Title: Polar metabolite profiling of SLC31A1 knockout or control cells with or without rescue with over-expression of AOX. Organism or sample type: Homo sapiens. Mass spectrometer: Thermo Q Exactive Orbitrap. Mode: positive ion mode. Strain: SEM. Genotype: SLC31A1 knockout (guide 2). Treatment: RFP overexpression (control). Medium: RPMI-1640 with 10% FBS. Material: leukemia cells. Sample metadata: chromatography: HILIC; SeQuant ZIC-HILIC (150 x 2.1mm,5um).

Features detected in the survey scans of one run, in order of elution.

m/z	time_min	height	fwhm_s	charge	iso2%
425.043	9.50	8.7e4	21	-	-
446.067	9.50	8.2e4	7	-	-
70.065	9.50	8.2e4	31	-	-
71.073	9.53	2.6e5	12	-	-
222.029	9.53	2.4e5	16	-	-
90.091	9.53	1.7e5	43	-	-
401.138	9.53	1.1e5	19	-	-
461.358	9.53	1.0e5	19	-	-
435.093	9.53	9.7e4	15	-	-
710.113	9.55	4.1e5	13	-	-
134.045	9.55	3.2e5	7	-	-
80.973	9.55	2.5e5	18	-	-
871.193	9.55	1.5e5	9	-	-
80.972	9.55	8.6e4	9	-	-
263.049	9.58	1.9e5	16	-	-
76.458	9.58	1.7e5	12	-	-
321.053	9.58	1.5e5	16	-	-
162.055	9.58	1.3e5	45	-	-
340.027	9.58	1.2e5	18	-	-
660.144	9.58	1.2e5	12	-	-
452.321	9.58	6.8e4	15	-	-
166.026	9.60	3.7e5	18	-	-
463.088	9.60	2.8e5	19	-	-
306.074	9.60	2.2e5	13	-	-
321.044	9.60	2.0e5	15	-	-
376.025	9.60	1.6e5	13	-	-
76.457	9.60	8.6e4	13	-	-
261.071	9.63	8.9e4	16	-	-
154.050	9.63	7.8e4	34	-	-
136.022	9.63	7.7e4	34	-	-
128.143	9.65	2.2e5	87	-	-
196.060	9.65	2.0e5	28	-	-
186.053	9.65	1.8e5	18	-	-
178.123	9.65	1.4e5	31	-	-
298.096	9.65	1.3e5	19	-	-
264.054	9.65	1.1e5	12	-	-
132.121	9.65	1.1e5	19	-	-
151.096	9.65	1.0e5	9	-	-
184.053	9.67	2.0e5	22	-	-
279.159	9.67	9.8e4	490	-	-
412.107	9.67	6.8e4	45	-	-
140.011	9.70	3.2e5	15	-	-
378.067	9.70	2.7e5	9	-	-
71.073	9.70	1.6e5	6	-	-
364.072	9.70	1.2e5	7	-	-
180.066	9.70	1.2e5	12	-	-
311.108	9.70	8.0e4	36	-	-
271.104	9.70	6.6e4	10	-	-
244.165	9.70	5.8e4	6	-	-
195.003	9.72	3.8e5	7	-	-
114.091	9.72	3.6e5	36	-	-
336.139	9.72	1.7e5	9	-	-
339.069	9.72	1.4e5	15	-	-
345.033	9.72	1.0e5	6	-	-
142.050	9.72	8.5e4	72	-	-
309.226	9.72	6.7e4	83	-	-
154.044	9.72	6.4e4	18	-	-
303.081	9.75	3.4e5	27	1	-
356.086	9.75	2.9e5	12	-	-
166.063	9.75	2.7e5	18	-	-
102.128	9.75	2.0e5	114	-	-
250.998	9.75	1.4e5	9	-	-
148.054	9.75	1.3e5	15	-	-
602.156	9.75	1.1e5	28	-	-
414.123	9.75	1.1e5	80	-	-
172.072	9.75	7.6e4	16	-	-
421.334	9.75	7.1e4	48	-	-
332.097	9.75	7.0e4	33	-	-
381.101	9.75	6.4e4	7	-	-
190.071	9.77	1.0e5	24	-	-
320.073	9.77	9.6e4	7	-	-
205.191	9.77	7.3e4	72	-	-
129.066	9.77	5.5e4	51	-	-
202.180	9.77	5.5e4	9	-	-
498.144	9.77	5.0e4	9	-	-
308.097	9.80	2.2e5	31	-	-
932.095	9.80	1.8e5	16	1	-
112.039	9.80	1.6e5	80	-	-
235.056	9.80	1.4e5	25	-	-
352.123	9.80	1.0e5	25	-	-
331.065	9.80	1.0e5	25	-	-
134.081	9.80	5.5e4	7	-	-
150.055	9.80	5.4e4	12	-	-
600.049	9.82	1.8e5	9	-	-
277.055	9.82	1.8e5	19	-	-
368.117	9.82	1.7e5	45	-	-
574.159	9.82	9.5e4	33	-	-
302.086	9.82	8.6e4	18	-	-
374.107	9.82	7.9e4	37	-	-
202.071	9.82	7.9e4	34	-	-
597.999	9.82	7.5e4	25	-	-
178.071	9.82	7.5e4	37	-	-
149.071	9.82	7.5e4	36	-	-
322.112	9.82	7.4e4	13	-	-
97.027	9.82	6.8e4	18	-	-
97.028	9.85	1.7e5	18	-	-
156.029	9.85	1.3e5	18	-	-
245.076	9.85	1.3e5	28	-	-
238.092	9.85	1.1e5	21	-	-
361.075	9.85	9.3e4	16	-	-
446.093	9.85	8.8e4	13	-	-
161.129	9.85	8.2e4	19	-	-
327.070	9.85	7.1e4	12	-	-
134.117	9.85	6.8e4	36	-	-
107.008	9.85	5.7e4	12	-	-
431.092	9.85	5.6e4	16	-	-
234.097	9.85	4.8e4	12	-	-
642.029	9.87	3.3e5	15	1	-
509.042	9.87	2.0e5	15	-	-
506.013	9.87	1.7e5	27	-	-
465.991	9.87	9.9e4	24	-	-
165.114	9.87	7.2e4	92	-	-
253.067	9.87	6.1e4	21	-	-
556.148	9.87	4.5e4	24	-	-
625.111	9.90	2.8e5	15	-	-
877.039	9.90	1.9e5	16	-	-
450.004	9.90	1.7e5	16	-	-
315.058	9.90	1.5e5	10	-	-
72.044	9.90	1.5e5	19	-	-
752.063	9.90	1.4e5	10	-	-
205.082	9.90	1.3e5	19	-	-
660.041	9.90	1.3e5	12	-	-
276.118	9.90	1.2e5	18	-	-
489.114	9.90	1.1e5	12	-	-
212.043	9.90	9.8e4	10	-	-
425.128	9.90	8.8e4	19	-	-
279.090	9.90	8.5e4	31	-	-
74.023	9.90	7.9e4	25	-	-
194.045	9.90	7.2e4	22	-	-
407.117	9.90	7.2e4	27	-	-
633.081	9.90	6.3e4	13	-	-
791.148	9.90	6.3e4	9	-	-
405.100	9.90	5.3e4	62	-	-
512.160	9.90	5.0e4	15	-	-
472.129	9.92	2.8e5	121	-	-
347.096	9.92	2.3e5	18	-	-
167.068	9.92	2.1e5	16	-	-
451.119	9.92	1.6e5	21	-	-
405.008	9.92	1.1e5	16	-	-
247.166	9.92	1.1e5	62	-	-
262.092	9.92	9.3e4	25	-	-
351.091	9.92	8.7e4	54	-	-
157.134	9.92	8.0e4	480	-	-
182.165	9.92	7.0e4	263	-	-
227.066	9.92	5.7e4	16	-	-
366.083	9.92	4.7e4	9	-	-
138.055	9.95	4.0e5	16	-	-
630.066	9.95	1.4e5	16	-	-
277.150	9.95	1.4e5	12	-	-
284.098	9.95	7.4e4	63	-	-
233.065	9.97	3.3e5	15	-	-
215.055	9.97	3.1e5	13	-	-
251.087	9.97	2.4e5	7	-	-
295.113	9.97	1.8e5	18	-	-
213.087	9.97	1.6e5	22	-	-
428.082	9.97	1.5e5	9	-	-
338.119	9.97	1.5e5	63	-	-
260.053	9.97	1.4e5	10	-	-
366.064	9.97	1.1e5	12	-	-
168.065	9.97	1.0e5	21	-	-
115.123	9.97	1.0e5	482	-	-
461.358	9.97	1.0e5	30	-	-
126.055	9.97	9.4e4	30	-	-
242.066	9.97	9.4e4	22	-	-
195.076	9.97	9.2e4	25	-	-
324.058	9.97	9.1e4	10	-	-
273.119	9.97	8.9e4	22	-	-
146.980	9.97	8.8e4	119	-	-
255.065	9.97	8.3e4	13	-	-
422.035	9.97	7.6e4	12	-	-
177.066	9.97	7.5e4	24	-	-
139.050	9.97	7.5e4	42	-	-
384.093	9.97	7.3e4	12	-	-
159.186	9.97	6.8e4	240	-	-
201.087	9.97	6.8e4	10	-	-
153.066	9.97	6.5e4	18	-	-
444.378	9.97	5.7e4	13	-	-
264.091	9.97	5.6e4	19	-	-
225.039	9.97	5.1e4	15	-	-
721.502	9.97	4.0e4	31	-	-
322.076	10.00	4.0e5	24	1	-
232.081	10.00	3.8e5	36	-	-
296.097	10.00	3.7e5	34	-	-
258.110	10.00	3.1e5	9	-	-
277.102	10.00	3.0e5	10	-	-
319.076	10.00	2.4e5	12	-	-
174.040	10.00	1.9e5	33	-	-
615.149	10.00	1.8e5	13	-	-
164.103	10.00	1.6e5	9	-	-
357.081	10.00	1.3e5	77	-	-
173.056	10.00	1.2e5	27	-	-
233.076	10.00	1.0e5	31	-	-
166.127	10.00	9.3e4	27	-	-
222.097	10.00	7.5e4	42	-	-
132.077	10.00	6.7e4	13	-	-
433.108	10.00	6.6e4	15	-	-
250.111	10.00	6.6e4	12	-	-
230.114	10.00	6.4e4	15	-	-
250.988	10.00	6.1e4	244	-	-
449.104	10.00	6.0e4	51	-	-
